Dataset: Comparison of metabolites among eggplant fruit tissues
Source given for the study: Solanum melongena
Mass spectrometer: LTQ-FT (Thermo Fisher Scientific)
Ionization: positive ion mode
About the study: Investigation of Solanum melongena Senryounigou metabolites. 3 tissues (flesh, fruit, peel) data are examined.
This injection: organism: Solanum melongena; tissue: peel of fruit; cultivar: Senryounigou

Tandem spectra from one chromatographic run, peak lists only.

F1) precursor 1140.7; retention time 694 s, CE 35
strong (>30%): 1081.6 1082.6 1121.6
medium (5-30%): 1010.6 1083.7 1084.7 1122.6 1123.7

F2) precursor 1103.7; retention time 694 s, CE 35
strong (>30%): 665.4 666.4 1043.4
medium (5-30%): 485.3 607.3 647.2 648.2 1044.5 1083.8 1084.7

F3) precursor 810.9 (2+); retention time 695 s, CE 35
strong (>30%): 679.9 736.6
medium (5-30%): 666.2 680.6 722.6 737.6 788.2 1164.6 1165.6 1221.6

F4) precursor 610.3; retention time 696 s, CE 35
strong (>30%): 397.2 448.3
medium (5-30%): 195.1 236.1 365.2 368.4 398.3 436.2 449.3 577.4

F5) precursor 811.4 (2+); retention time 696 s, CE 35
strong (>30%): 680.1 736.4 737.1
medium (5-30%): 666.0 681.1 722.7 788.2 1164.6 1165.7 1221.6

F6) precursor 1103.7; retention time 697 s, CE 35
strong (>30%): 665.3 666.3 1043.4
medium (5-30%): 485.5 647.4 892.5 1044.4 1045.4 1083.7 1084.6

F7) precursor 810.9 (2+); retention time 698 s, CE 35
strong (>30%): 680.1 736.6
medium (5-30%): 666.1 681.1 722.7 737.6 788.2 793.3 1164.6 1165.6

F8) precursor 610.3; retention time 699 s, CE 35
strong (>30%): 397.2 448.3
medium (5-30%): 195.2 365.2 368.3 398.3 436.2 449.3 577.4 578.4

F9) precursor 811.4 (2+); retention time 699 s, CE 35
strong (>30%): 679.9 736.7
medium (5-30%): 666.1 680.5 681.1 722.4 737.6 788.2 1164.6 1165.7

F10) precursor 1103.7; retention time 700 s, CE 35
strong (>30%): 665.3 666.4 1043.5
medium (5-30%): 485.4 607.4 647.4 892.3 1044.5 1083.6 1084.6

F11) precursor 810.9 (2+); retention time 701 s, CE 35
strong (>30%): 679.8 680.6 736.6
medium (5-30%): 666.1 722.6 737.5 788.8 1065.6 1164.6 1165.6

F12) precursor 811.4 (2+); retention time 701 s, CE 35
strong (>30%): 680.1 736.4 737.1 1164.6
medium (5-30%): 666.1 681.1 722.8 788.1 1165.6 1221.6

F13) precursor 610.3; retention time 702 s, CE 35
strong (>30%): 397.3 448.3
medium (5-30%): 195.1 236.2 365.2 368.2 398.3 436.1 449.2 577.3

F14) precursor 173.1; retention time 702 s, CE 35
strong (>30%): 132.1 155.1 156.1
medium (5-30%): 114.2 126.0 127.1 128.1 131.2 145.3 154.1

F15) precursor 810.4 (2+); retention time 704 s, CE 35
strong (>30%): 679.9 680.6 736.6
medium (5-30%): 665.9 666.6 722.6 737.6 788.2 1065.6 1164.6

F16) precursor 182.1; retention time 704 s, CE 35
strong (>30%): 165.0
medium (5-30%): 136.1 166.1

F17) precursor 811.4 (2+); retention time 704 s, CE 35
strong (>30%): 679.9 680.7 736.6
medium (5-30%): 665.9 722.6 737.6 788.1 1164.6 1165.6 1221.7

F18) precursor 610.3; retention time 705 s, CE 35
strong (>30%): 397.3 448.3
medium (5-30%): 195.2 236.2 365.2 368.2 398.3 436.2 449.4 577.3

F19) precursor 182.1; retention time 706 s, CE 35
strong (>30%): 165.1
medium (5-30%): 136.1 166.2

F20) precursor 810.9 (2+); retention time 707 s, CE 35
strong (>30%): 666.1 680.0 680.6 736.3 737.1 788.2
medium (5-30%): 723.0 1065.5 1164.6 1165.7

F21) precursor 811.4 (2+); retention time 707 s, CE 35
strong (>30%): 680.1 736.7
medium (5-30%): 666.1 681.1 722.7 737.6 788.2 793.3 1164.7 1165.6

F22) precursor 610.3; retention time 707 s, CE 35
strong (>30%): 397.3 398.3 448.3
medium (5-30%): 195.1 365.2 368.3 436.2 449.3 577.4 578.3

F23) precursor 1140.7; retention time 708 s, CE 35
strong (>30%): 1081.6 1082.7 1121.6
medium (5-30%): 1083.6 1084.8 1122.7 1123.7
weak (<5%): 1054.6

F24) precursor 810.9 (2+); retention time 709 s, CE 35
strong (>30%): 679.9 736.6
medium (5-30%): 665.9 680.6 722.7 737.6 788.1 1164.5 1165.6 1221.6

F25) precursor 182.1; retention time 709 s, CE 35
strong (>30%): 165.1
medium (5-30%): 136.1 166.2

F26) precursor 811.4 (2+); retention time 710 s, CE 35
strong (>30%): 680.1 736.6
medium (5-30%): 666.1 681.0 722.6 737.6 787.9 1065.5 1164.6 1165.6

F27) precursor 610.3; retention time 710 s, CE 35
strong (>30%): 397.2 448.2
medium (5-30%): 195.2 236.1 365.2 368.3 398.2 436.3 449.3 577.3

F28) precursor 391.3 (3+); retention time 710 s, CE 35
strong (>30%): 149.0
medium (5-30%): 167.0 279.0
weak (<5%): 260.9

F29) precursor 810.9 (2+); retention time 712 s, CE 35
strong (>30%): 680.1 736.6
medium (5-30%): 665.9 666.7 681.1 722.7 737.6 788.2 1164.6 1165.5

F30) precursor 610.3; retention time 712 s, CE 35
strong (>30%): 397.3 448.3
medium (5-30%): 195.1 365.3 368.2 396.6 398.3 436.2 449.3 577.3

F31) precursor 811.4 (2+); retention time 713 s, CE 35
strong (>30%): 680.1 736.4 737.1
medium (5-30%): 666.1 681.0 722.7 788.2 1065.5 1164.6 1165.5

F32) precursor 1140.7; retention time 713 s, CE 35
strong (>30%): 1081.6 1082.6 1121.7
medium (5-30%): 1010.6 1053.7 1083.7 1084.8 1111.6 1122.7 1123.7

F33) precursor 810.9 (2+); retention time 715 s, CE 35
strong (>30%): 679.8 680.6 736.6
medium (5-30%): 666.0 722.6 728.0 737.6 788.2 1164.6 1165.6

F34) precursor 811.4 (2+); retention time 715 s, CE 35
strong (>30%): 680.1 736.4 737.1
medium (5-30%): 666.6 681.1 722.7 788.2 1065.5 1164.6 1165.6

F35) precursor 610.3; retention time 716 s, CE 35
strong (>30%): 397.2 448.2
medium (5-30%): 195.1 236.3 365.3 368.3 398.3 436.2 449.3 577.3

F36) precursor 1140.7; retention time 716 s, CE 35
strong (>30%): 1081.6 1082.7 1121.7
medium (5-30%): 1083.7 1084.7 1122.8 1123.7 1124.8
weak (<5%): 1053.7

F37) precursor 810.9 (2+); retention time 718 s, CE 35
strong (>30%): 680.1 736.7
medium (5-30%): 665.8 681.1 722.7 737.6 788.2 1065.7 1164.6 1165.6

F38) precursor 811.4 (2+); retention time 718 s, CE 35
strong (>30%): 666.1 680.1 736.4 737.1 1164.6
medium (5-30%): 681.0 722.7 738.0 788.1 1165.7

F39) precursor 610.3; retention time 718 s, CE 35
strong (>30%): 397.3 448.2
medium (5-30%): 195.1 236.2 365.2 368.2 398.4 436.2 449.3 577.3

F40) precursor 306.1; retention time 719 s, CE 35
strong (>30%): 288.1
medium (5-30%): 132.1 167.1 224.1 242.2 252.1 270.1 271.2 289.1

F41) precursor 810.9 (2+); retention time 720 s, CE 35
strong (>30%): 680.1 736.6
medium (5-30%): 666.2 681.1 722.7 737.6 788.2 1164.6 1165.5 1221.6

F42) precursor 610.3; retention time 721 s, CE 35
strong (>30%): 397.3 448.2
medium (5-30%): 195.2 365.3 368.3 398.3 436.2 449.2 577.3 578.3

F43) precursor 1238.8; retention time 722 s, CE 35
strong (>30%): 1101.4
medium (5-30%): 665.4 1043.6 1102.4

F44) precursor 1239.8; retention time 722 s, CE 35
strong (>30%): 1101.5 1102.5
medium (5-30%): 665.4 1043.6

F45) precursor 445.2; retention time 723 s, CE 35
strong (>30%): 146.1 308.0
medium (5-30%): 290.2
weak (<5%): 287.2

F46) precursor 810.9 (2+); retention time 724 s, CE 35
strong (>30%): 666.1 680.1 736.3 737.1 1164.5
medium (5-30%): 681.2 722.7 788.2 793.7 1165.6

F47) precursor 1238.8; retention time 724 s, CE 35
strong (>30%): 1101.5
medium (5-30%): 665.2 1043.6 1102.5
weak (<5%): 1083.5

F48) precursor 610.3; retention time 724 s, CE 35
strong (>30%): 397.2 448.3
medium (5-30%): 195.1 236.2 365.1 398.3 436.3 449.4 577.4 578.5

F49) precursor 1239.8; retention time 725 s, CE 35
strong (>30%): 1101.5 1102.5
medium (5-30%): 665.3

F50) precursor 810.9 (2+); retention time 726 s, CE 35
strong (>30%): 680.0 736.6
medium (5-30%): 666.1 681.1 723.0 737.6 788.2 1065.5 1164.7 1165.6

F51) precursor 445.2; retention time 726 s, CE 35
strong (>30%): 146.1 307.9
medium (5-30%): 138.2 287.2 290.1
weak (<5%): 147.1

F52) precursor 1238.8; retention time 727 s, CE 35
strong (>30%): 1101.4
medium (5-30%): 665.4 1043.5 1102.6

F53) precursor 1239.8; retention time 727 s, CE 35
strong (>30%): 1101.4 1102.5
medium (5-30%): 665.3 1043.6
weak (<5%): 1103.7

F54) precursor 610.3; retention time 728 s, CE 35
strong (>30%): 397.3 448.3
medium (5-30%): 195.2 236.3 365.2 368.3 398.3 436.2 449.3 577.4

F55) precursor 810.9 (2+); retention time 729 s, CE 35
strong (>30%): 679.8 680.5 736.6
medium (5-30%): 665.9 666.7 722.6 737.7 788.2 1164.6 1221.6

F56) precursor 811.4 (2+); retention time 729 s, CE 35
strong (>30%): 680.1 736.3 737.1 788.2
medium (5-30%): 666.1 681.0 722.4 793.1 1164.6 1165.6

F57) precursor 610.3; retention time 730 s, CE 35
strong (>30%): 397.2 448.3
medium (5-30%): 195.2 365.2 368.3 398.3 436.3 449.3 577.3 578.3

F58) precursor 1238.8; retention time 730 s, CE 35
strong (>30%): 1101.5
medium (5-30%): 665.4 1043.4 1102.4

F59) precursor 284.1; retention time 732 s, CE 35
strong (>30%): 152.1
weak (<5%): 153.1

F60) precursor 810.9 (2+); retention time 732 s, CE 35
strong (>30%): 666.0 680.1 736.4 737.1 1164.6
medium (5-30%): 681.1 722.4 788.2 1165.6 1221.5

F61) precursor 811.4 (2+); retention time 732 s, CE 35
strong (>30%): 680.1 736.6
medium (5-30%): 666.1 681.1 722.6 737.6 787.9 788.6 1164.6 1165.7

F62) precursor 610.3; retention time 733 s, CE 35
strong (>30%): 397.2 448.3
medium (5-30%): 195.2 236.2 365.3 368.2 398.3 436.2 449.3 577.3

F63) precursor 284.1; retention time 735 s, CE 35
strong (>30%): 152.1

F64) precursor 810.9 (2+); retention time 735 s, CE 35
strong (>30%): 680.1 736.6
medium (5-30%): 666.1 681.1 722.6 737.6 788.2 1164.6 1165.6 1221.6

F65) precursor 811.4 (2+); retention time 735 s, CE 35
strong (>30%): 680.1 736.6
medium (5-30%): 665.8 666.7 680.9 722.7 737.6 788.3 1164.6 1165.5

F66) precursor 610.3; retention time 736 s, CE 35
strong (>30%): 397.2 448.3
medium (5-30%): 195.1 236.2 365.2 368.4 398.3 436.2 449.3 577.3

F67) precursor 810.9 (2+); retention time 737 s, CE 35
strong (>30%): 680.1 736.5 737.1
medium (5-30%): 665.8 666.6 681.0 722.7 788.6 1164.6 1165.5

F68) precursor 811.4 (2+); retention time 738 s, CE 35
strong (>30%): 680.1 736.4 737.0 1164.6
medium (5-30%): 666.1 681.1 722.6 727.8 788.1 1165.7

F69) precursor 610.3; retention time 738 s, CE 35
strong (>30%): 397.2 448.3
medium (5-30%): 195.1 365.2 368.2 398.3 436.2 449.3 577.3 578.4

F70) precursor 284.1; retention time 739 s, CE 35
strong (>30%): 152.1
medium (5-30%): 153.2

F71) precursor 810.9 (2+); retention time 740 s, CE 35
strong (>30%): 680.1 736.4 737.1 1164.6
medium (5-30%): 666.1 681.1 722.4 723.2 788.2 1221.6

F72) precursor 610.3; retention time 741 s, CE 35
strong (>30%): 397.2 448.2
medium (5-30%): 195.1 365.3 368.2 398.2 436.2 449.2 577.4 578.4

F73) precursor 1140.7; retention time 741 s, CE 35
strong (>30%): 1081.6 1082.7 1121.7
medium (5-30%): 1083.6 1084.8 1122.7 1123.7

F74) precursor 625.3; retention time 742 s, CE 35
strong (>30%): 413.3 607.3 608.3
medium (5-30%): 381.3 395.3 396.4 414.4 448.3 593.3 609.4

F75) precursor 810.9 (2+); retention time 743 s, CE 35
strong (>30%): 679.8 680.5 736.6
medium (5-30%): 666.1 722.6 737.6 788.1 793.6 1164.6 1165.6

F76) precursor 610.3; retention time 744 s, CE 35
strong (>30%): 397.3 448.3
medium (5-30%): 195.2 236.2 365.3 368.3 398.3 436.2 449.3 577.3

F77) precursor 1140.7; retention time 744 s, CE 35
strong (>30%): 1081.7 1082.7 1121.6
medium (5-30%): 1053.6 1083.7 1084.6 1122.6 1123.6
weak (<5%): 1010.6

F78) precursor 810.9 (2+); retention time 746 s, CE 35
strong (>30%): 680.1 736.6
medium (5-30%): 665.9 666.5 681.1 722.7 737.6 788.2 1164.6 1165.6

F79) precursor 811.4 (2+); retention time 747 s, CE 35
strong (>30%): 680.6 736.7
medium (5-30%): 665.9 666.6 679.9 722.7 737.6 788.1 1164.6 1165.6

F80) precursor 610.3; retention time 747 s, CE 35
strong (>30%): 397.2 448.3
medium (5-30%): 195.1 236.3 365.3 368.2 398.3 436.3 449.3 577.3

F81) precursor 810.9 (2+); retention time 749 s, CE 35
strong (>30%): 680.1 736.6
medium (5-30%): 666.1 681.1 722.6 737.5 788.1 1164.6 1165.7 1221.7

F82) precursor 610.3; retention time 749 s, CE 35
strong (>30%): 397.2 448.2
medium (5-30%): 195.2 236.3 365.2 368.4 398.3 436.3 449.2 577.4

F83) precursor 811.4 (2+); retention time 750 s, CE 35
strong (>30%): 680.1 736.4 737.1 788.1
medium (5-30%): 666.2 681.0 722.4 1164.6 1165.6 1221.6

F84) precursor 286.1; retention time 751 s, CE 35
strong (>30%): 124.1 250.1 268.2
medium (5-30%): 109.1 125.1 153.2 251.1 267.3 269.2
weak (<5%): 175.0

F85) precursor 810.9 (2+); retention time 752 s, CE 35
strong (>30%): 680.1 736.4 737.1
medium (5-30%): 666.6 681.2 722.7 788.1 1164.6 1165.6 1221.6

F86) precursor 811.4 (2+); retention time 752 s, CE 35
strong (>30%): 680.1 736.4 737.1 788.2
medium (5-30%): 665.9 666.6 681.0 723.1 1164.6 1165.6

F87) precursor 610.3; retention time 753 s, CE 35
strong (>30%): 397.3 448.3
medium (5-30%): 195.2 365.2 368.3 398.3 436.2 449.3 577.4 578.4

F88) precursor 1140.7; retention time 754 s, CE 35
strong (>30%): 1081.6 1082.7 1121.6
medium (5-30%): 1083.7 1122.7 1123.8
weak (<5%): 1084.7

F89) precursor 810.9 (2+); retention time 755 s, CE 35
strong (>30%): 680.1 736.7
medium (5-30%): 666.1 680.9 722.7 737.6 788.2 1164.6 1165.6 1221.6

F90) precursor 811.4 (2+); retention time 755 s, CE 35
strong (>30%): 679.9 680.5 736.4 737.1 1164.6
medium (5-30%): 665.9 666.5 788.1 1165.6 1221.6

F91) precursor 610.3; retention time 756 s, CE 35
strong (>30%): 397.3 448.2
medium (5-30%): 195.2 365.2 368.3 396.6 398.3 436.4 449.2 577.3

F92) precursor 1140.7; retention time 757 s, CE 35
strong (>30%): 1081.6 1082.7 1121.6
medium (5-30%): 1010.6 1083.7 1084.6 1122.7 1123.5

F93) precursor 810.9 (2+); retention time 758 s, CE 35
strong (>30%): 680.1 736.6
medium (5-30%): 666.0 722.6 737.5 788.2 1065.6 1164.7 1165.6 1221.6

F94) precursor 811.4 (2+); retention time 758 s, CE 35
strong (>30%): 680.1 736.5 737.1 788.1
medium (5-30%): 666.2 681.0 722.6 1065.6 1164.6 1165.6

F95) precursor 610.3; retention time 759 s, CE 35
strong (>30%): 397.2 448.3
medium (5-30%): 195.1 236.3 365.4 368.3 398.3 436.4 449.3 577.3

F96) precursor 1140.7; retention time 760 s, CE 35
strong (>30%): 1081.7 1082.7 1121.7
medium (5-30%): 1083.7 1122.7 1123.8 1124.8
weak (<5%): 1084.7

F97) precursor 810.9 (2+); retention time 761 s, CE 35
strong (>30%): 680.1 736.6
medium (5-30%): 665.9 666.6 681.0 722.6 737.6 1164.6 1165.7 1221.7

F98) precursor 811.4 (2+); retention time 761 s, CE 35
strong (>30%): 679.8 680.5 736.7
medium (5-30%): 666.2 722.6 737.6 788.1 793.2 1164.6 1165.6

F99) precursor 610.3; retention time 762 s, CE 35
strong (>30%): 397.2 448.2
medium (5-30%): 195.1 365.3 368.2 398.3 436.2 449.2 577.3 578.4

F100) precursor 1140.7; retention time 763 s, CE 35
strong (>30%): 1081.7 1082.7 1121.6 1122.6
medium (5-30%): 1010.6 1083.7 1084.8 1123.7
weak (<5%): 914.9
